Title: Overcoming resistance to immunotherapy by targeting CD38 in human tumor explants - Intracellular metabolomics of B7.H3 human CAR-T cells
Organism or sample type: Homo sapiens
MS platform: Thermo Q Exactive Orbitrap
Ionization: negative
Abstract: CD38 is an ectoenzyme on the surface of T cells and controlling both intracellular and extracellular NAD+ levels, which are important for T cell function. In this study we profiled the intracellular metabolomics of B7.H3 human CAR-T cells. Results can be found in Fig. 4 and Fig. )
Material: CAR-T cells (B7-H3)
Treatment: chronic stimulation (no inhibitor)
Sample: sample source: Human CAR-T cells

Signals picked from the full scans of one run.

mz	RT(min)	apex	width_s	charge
265.036	9.21	2.8e5	5	-
127.040	9.21	2.5e5	6	-
262.056	9.21	2.0e5	25	-
336.062	9.23	1.8e6	7	-
309.063	9.23	1.7e6	6	-
249.025	9.23	1.7e6	9	-
335.042	9.23	1.7e6	6	-
277.056	9.23	1.5e6	12	-
247.045	9.23	1.5e6	13	-
335.061	9.23	1.4e6	8	-
307.047	9.23	1.4e6	6	-
305.051	9.23	1.3e6	8	-
331.048	9.23	1.3e6	9	-
265.056	9.23	1.2e6	7	-
259.045	9.23	1.1e6	12	-
351.074	9.23	1.1e6	6	-
364.056	9.23	1.1e6	6	-
216.993	9.23	1.1e6	9	-
367.105	9.23	1.0e6	6	-
379.068	9.23	9.9e5	6	-
391.088	9.23	9.4e5	8	-
222.999	9.23	9.3e5	8	-
196.985	9.23	9.1e5	9	-
151.051	9.23	9.0e5	7	-
229.046	9.23	8.1e5	6	-
164.028	9.23	7.9e5	8	-
268.800	9.23	7.4e5	6	-
125.024	9.23	7.3e5	12	-
169.061	9.23	6.9e5	9	-
275.040	9.23	6.8e5	10	-
112.988	9.23	6.6e5	5	-
321.063	9.23	6.4e5	8	-
201.017	9.23	6.3e5	7	-
287.040	9.23	6.2e5	6	-
179.056	9.23	5.9e5	9	-
381.084	9.23	5.6e5	5	-
377.072	9.23	5.4e5	8	-
270.797	9.23	5.4e5	7	-
291.083	9.23	5.3e5	9	-
144.030	9.23	5.3e5	6	-
179.019	9.23	4.9e5	9	-
285.025	9.23	4.8e5	8	-
222.991	9.23	4.7e5	8	-
233.030	9.23	4.6e5	12	-
330.051	9.23	4.4e5	10	-
207.051	9.23	4.4e5	8	-
142.014	9.23	4.2e5	10	-
126.019	9.23	4.1e5	20	-
163.061	9.23	4.0e5	7	-
198.040	9.23	4.0e5	10	-
282.993	9.23	3.9e5	9	-
334.046	9.23	3.9e5	7	-
308.067	9.23	3.9e5	8	-
229.035	9.23	3.9e5	8	-
527.122	9.23	3.8e5	5	-
371.062	9.23	3.7e5	10	-
206.030	9.23	3.7e5	6	-
159.030	9.23	3.7e5	8	-
123.056	9.23	3.6e5	8	-
223.046	9.23	3.6e5	9	-
283.070	9.23	3.6e5	8	-
264.982	9.23	3.5e5	8	-
313.032	9.23	3.4e5	5	-
360.971	9.23	3.4e5	6	-
293.010	9.23	3.2e5	7	-
162.041	9.23	3.1e5	6	-
88.040	9.23	3.1e5	14	-
239.003	9.23	3.0e5	7	-
228.009	9.23	2.9e5	7	-
331.067	9.23	2.9e5	5	-
271.056	9.23	2.8e5	8	-
189.040	9.23	2.7e5	16	-
244.046	9.23	2.7e5	10	-
378.073	9.23	2.7e5	7	-
199.072	9.23	2.6e5	5	-
245.077	9.23	2.6e5	8	-
348.074	9.23	2.5e5	5	-
137.024	9.23	2.5e5	27	-
351.092	9.23	2.5e5	8	-
224.996	9.23	2.5e5	8	-
301.067	9.23	2.4e5	20	-
216.051	9.23	2.2e5	7	-
257.924	9.23	2.1e5	8	-
148.033	9.23	2.1e5	12	-
248.077	9.23	2.0e5	6	-
243.051	9.23	1.8e5	8	-
133.014	9.25	2.0e6	14	-
247.093	9.25	2.0e6	12	1
132.868	9.25	1.5e6	7	-
82.954	9.25	1.3e6	8	-
435.078	9.25	1.2e6	9	-
352.057	9.25	1.0e6	5	-
171.041	9.25	7.9e5	10	-
201.802	9.25	7.9e5	8	-
201.040	9.25	7.7e5	9	-
226.012	9.25	7.5e5	8	-
351.037	9.25	7.3e5	5	-
263.040	9.25	5.1e5	10	-
243.062	9.25	4.8e5	10	-
367.069	9.25	4.7e5	5	-
